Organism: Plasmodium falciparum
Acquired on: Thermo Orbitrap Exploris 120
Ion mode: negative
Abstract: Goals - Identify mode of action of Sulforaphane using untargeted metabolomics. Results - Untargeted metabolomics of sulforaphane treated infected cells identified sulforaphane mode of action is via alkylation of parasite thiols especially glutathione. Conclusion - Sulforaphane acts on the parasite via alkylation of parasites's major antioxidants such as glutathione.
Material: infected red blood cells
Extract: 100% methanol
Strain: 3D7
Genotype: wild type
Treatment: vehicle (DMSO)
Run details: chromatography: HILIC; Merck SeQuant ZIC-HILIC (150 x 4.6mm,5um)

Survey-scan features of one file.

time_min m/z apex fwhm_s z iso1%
7.79 481.161 2.6e5 11 - -
7.79 918.602 1.2e5 42 - -
7.80 93.020 7.7e4 13 - -
7.80 139.007 6.4e4 49 - -
7.80 708.260 6.2e4 39 - -
7.82 499.168 9.7e4 29 - -
7.82 655.278 6.6e4 16 - -
7.83 423.093 1.1e5 43 - -
7.83 357.089 9.0e4 15 - -
7.83 147.045 5.9e4 7 - -
7.85 237.083 3.7e5 25 - -
7.85 449.183 2.4e5 43 1 21
7.85 513.147 1.3e5 32 - -
7.85 544.289 7.7e4 17 - -
7.87 317.126 1.4e5 21 - -
7.87 254.067 9.0e4 12 - -
7.88 637.349 1.6e5 42 - -
7.88 175.061 7.9e4 15 - -
7.88 629.282 5.9e4 12 - -
7.90 450.175 1.5e5 41 - -
7.90 925.380 8.0e4 23 - -
7.91 135.031 6.0e5 4 - -
7.91 744.557 1.8e5 49 - -
7.91 686.278 1.3e5 38 - -
7.91 237.073 6.8e4 14 - -
7.93 555.224 1.6e5 15 - -
7.93 538.291 1.1e5 15 - -
7.93 372.141 6.7e4 12 - -
7.94 529.299 9.2e4 52 - -
7.96 761.459 1.3e5 13 1 43
7.96 515.283 1.2e5 43 - -
7.96 267.233 6.4e4 33 - -
7.96 524.177 5.8e4 42 - -
7.97 335.068 2.6e5 45 - -
7.97 498.176 1.6e5 36 - -
7.97 186.045 1.6e5 14 - -
7.99 187.042 6.4e5 13 - -
7.99 735.273 2.5e5 33 1 38
7.99 93.021 9.0e4 13 - -
7.99 285.271 8.0e4 116 - -
7.99 237.117 6.6e4 15 - -
8.00 924.377 1.7e5 27 - -
8.00 669.224 6.1e4 9 - -
8.02 537.287 4.2e5 17 - -
8.02 247.093 4.0e5 15 1 13
8.02 536.294 3.8e5 16 - -
8.02 438.236 3.0e5 19 1 30
8.02 82.954 2.6e5 17 - -
8.02 373.130 2.5e5 13 - -
8.02 676.335 1.7e5 18 1 38
8.02 84.951 1.0e5 10 - -
8.03 89.027 1.0e5 15 - -
8.03 89.028 6.5e4 13 - -
8.06 580.372 7.0e4 23 - -
8.06 308.125 6.4e4 18 - -
8.08 528.235 1.2e5 22 - -
8.08 546.224 7.0e4 14 - -
8.08 220.147 5.9e4 6 - -
8.09 368.095 8.2e4 15 - -
8.11 103.999 1.5e5 79 - -
8.11 93.020 8.1e4 5 - -
8.14 692.427 2.7e5 66 - -
8.14 532.278 6.7e4 45 - -
8.14 309.171 6.3e4 10 - -
8.14 227.961 6.1e4 16 - -
8.17 475.211 1.9e5 18 - -
8.17 91.030 1.3e5 25 - -
8.17 479.192 8.0e4 22 - -
8.17 92.025 6.3e4 15 - -
8.18 82.030 8.1e4 6 - -
8.18 100.040 6.0e4 9 - -
8.20 237.074 2.2e5 7 - -
8.20 237.111 2.2e5 7 - -
8.20 692.437 1.9e5 23 - -
8.20 199.145 8.6e4 116 - -
8.20 418.203 6.4e4 16 - -
8.21 237.117 1.4e5 9 - -
8.21 475.220 8.5e4 26 - -
8.23 237.081 6.2e5 11 - -
8.23 91.040 2.6e5 13 - -
8.23 475.212 2.4e5 11 - -
8.23 238.102 1.3e5 5 - -
8.23 79.255 6.0e4 20 - -
8.24 125.899 1.7e5 7 - -
8.24 79.958 1.5e5 19 - -
8.24 689.467 1.3e5 37 - -
8.24 479.182 7.1e4 27 - -
8.26 299.092 6.0e5 22 - -
8.26 417.199 2.9e5 15 - -
8.26 655.298 2.4e5 16 - -
8.26 93.020 1.1e5 9 - -
8.26 464.263 9.5e4 25 - -
8.26 658.262 6.8e4 5 - -
8.27 714.292 5.1e5 26 - -
8.27 678.306 7.6e4 12 - -
8.29 237.108 2.5e5 15 - -
8.29 191.020 1.6e5 18 - -
8.29 521.203 9.8e4 16 - -
8.29 240.084 7.1e4 25 - -
8.31 79.957 2.8e5 21 - -
8.31 125.900 1.7e5 42 - -
8.31 132.868 7.3e4 20 - -
8.31 326.024 5.9e4 35 - -
8.31 235.170 5.9e4 5 - -
8.32 463.260 4.1e5 53 - -
8.34 297.047 1.5e5 203 - -
8.34 93.021 9.1e4 26 - -
8.35 123.902 5.2e5 42 - -
8.35 715.284 1.8e5 16 1 35
8.35 237.070 1.1e5 11 - -
8.35 96.009 1.0e5 169 - -
8.35 693.431 9.6e4 23 - -
8.35 127.897 8.1e4 34 - -
8.35 144.067 7.9e4 28 - -
8.37 184.098 8.4e4 10 - -
8.37 184.061 8.1e4 16 - -
8.37 300.095 6.3e4 17 - -
8.38 237.106 3.9e5 16 - -
8.38 237.074 2.5e5 6 - -
8.38 475.213 1.8e5 7 - -
8.38 237.143 6.0e4 24 - -
8.40 90.010 6.7e4 38 - -
8.41 337.017 3.8e5 20 - -
8.41 76.715 2.7e5 72 - -
8.41 267.065 1.1e5 6 - -
8.46 735.273 2.3e5 12 1 33
8.46 498.232 1.6e5 18 - -
8.46 373.173 9.1e4 18 - -
8.46 330.167 8.2e4 17 - -
8.46 313.078 7.7e4 164 - -
8.47 441.166 4.2e5 15 - -
8.47 260.133 1.2e5 15 - -
8.47 611.272 1.1e5 16 - -
8.47 570.245 5.9e4 12 - -
8.49 155.010 4.9e5 16 - -
8.49 143.916 2.0e5 18 - -
8.49 568.266 9.3e4 16 - -
8.49 548.321 8.0e4 40 - -
8.49 925.380 7.2e4 17 - -
8.49 512.203 7.2e4 13 - -
8.49 352.064 6.1e4 17 - -
8.50 384.145 1.5e5 10 - -
8.50 513.146 1.1e5 11 - -
8.50 173.082 9.2e4 46 - -
8.52 111.020 2.4e5 13 - -
8.52 686.279 1.5e5 9 1 32
8.52 116.035 1.3e5 16 - -
8.52 544.175 1.1e5 15 - -
8.52 305.081 7.9e4 15 - -
8.53 531.275 1.9e5 69 1 29
8.53 190.583 1.1e5 17 - -
8.53 471.176 9.6e4 26 - -
8.53 275.047 8.1e4 10 - -
8.53 442.170 6.1e4 11 - -
8.55 267.073 2.6e5 13 - -
8.55 592.270 1.7e5 6 1 23
8.55 534.235 1.3e5 10 - -
8.55 505.172 9.7e4 9 - -
8.55 918.602 9.4e4 11 - -
8.56 259.073 4.4e5 11 - -
8.56 101.734 1.0e5 12 - -
8.56 554.250 9.1e4 10 - -
8.56 203.067 8.8e4 16 - -
8.56 354.170 7.7e4 9 - -
8.56 258.098 7.0e4 25 - -
8.56 708.260 6.6e4 6 - -
8.56 384.179 6.5e4 13 - -
8.58 74.025 1.3e5 24 - -
8.58 463.198 8.4e4 9 - -
8.58 426.135 8.3e4 9 - -
8.59 411.057 1.4e5 15 - -
8.59 178.072 6.3e4 12 - -
8.61 147.049 9.7e4 17 - -
8.62 784.150 1.6e5 15 1 34
8.62 267.066 1.2e5 4 - -
8.62 296.136 1.1e5 15 - -
8.62 593.323 7.9e4 24 - -
8.64 226.164 4.7e5 35 - -
8.64 292.203 2.1e5 33 - -
8.64 404.155 1.3e5 9 - -
8.64 593.261 9.4e4 11 - -
8.64 861.550 7.1e4 108 1 53
8.66 237.124 3.7e5 104 - -
8.66 386.238 3.4e5 38 1 12
8.66 598.381 1.8e5 12 1 38
8.66 221.155 1.3e5 46 - -
8.67 399.250 2.4e5 26 1 22
8.67 316.151 2.1e5 13 1 21
8.67 587.231 1.2e5 6 - -
8.67 225.099 1.2e5 18 - -
8.67 381.203 7.8e4 42 - -
8.69 795.433 3.9e5 4 1 49
8.69 194.906 2.7e5 4 - -
8.69 490.306 2.6e5 24 1 17
8.69 592.347 1.2e5 27 - -
8.69 567.270 9.3e4 7 - -
8.69 682.349 7.5e4 7 - -
8.69 485.159 7.0e4 20 - -
8.69 718.488 6.9e4 27 - -
8.69 217.108 6.3e4 16 - -
